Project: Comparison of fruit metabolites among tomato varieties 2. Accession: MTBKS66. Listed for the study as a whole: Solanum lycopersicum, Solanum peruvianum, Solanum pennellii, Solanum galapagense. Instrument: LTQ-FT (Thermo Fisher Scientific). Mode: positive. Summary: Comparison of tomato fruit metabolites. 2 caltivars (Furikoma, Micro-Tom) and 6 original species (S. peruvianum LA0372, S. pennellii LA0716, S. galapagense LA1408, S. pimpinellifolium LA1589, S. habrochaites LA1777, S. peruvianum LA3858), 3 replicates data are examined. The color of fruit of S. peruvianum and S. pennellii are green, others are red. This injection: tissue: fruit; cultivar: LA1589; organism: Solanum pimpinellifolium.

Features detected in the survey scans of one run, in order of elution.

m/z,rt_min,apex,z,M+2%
378.019,46.03,4.6e3,-,-
717.500,46.06,1.3e4,-,-
818.415,46.06,1.1e4,-,-
726.361,46.06,8.9e3,-,-
502.375,46.09,3.4e4,-,-
758.554,46.09,1.6e4,-,-
379.039,46.12,8.5e4,-,-
376.023,46.15,6.1e3,-,-
609.311,46.18,9.2e3,-,-
758.588,46.18,5.4e3,-,-
458.349,46.21,2.7e4,-,-
309.998,46.21,2.0e4,-,-
458.340,46.21,6.1e3,-,-
759.557,46.21,4.5e3,-,-
719.534,46.24,9.0e3,-,-
377.043,46.26,8.9e4,-,-
609.292,46.26,3.8e4,-,-
804.506,46.26,1.6e4,-,-
414.322,46.26,1.5e4,-,-
381.036,46.29,2.4e4,-,-
726.362,46.29,9.1e3,-,-
717.553,46.29,7.5e3,-,-
650.441,46.32,1.8e4,-,-
380.043,46.41,9.2e3,-,-
266.233,46.44,2.3e4,-,-
611.278,46.46,9.8e3,-,-
609.241,46.46,7.3e3,-,-
235.185,46.46,6.0e3,-,-
470.358,46.49,1.2e4,-,-
667.408,46.52,1.1e4,-,-
382.030,46.55,2.0e4,-,-
841.534,46.55,1.4e4,-,-
818.416,46.55,1.1e4,-,-
1254.539,46.55,9.8e3,-,-
379.029,46.55,6.5e3,-,-
858.560,46.58,2.5e4,1,-
1253.537,46.64,1.3e4,-,-
1123.720,46.64,6.9e3,-,-
758.589,46.66,7.8e3,-,-
379.039,46.69,9.0e4,-,-
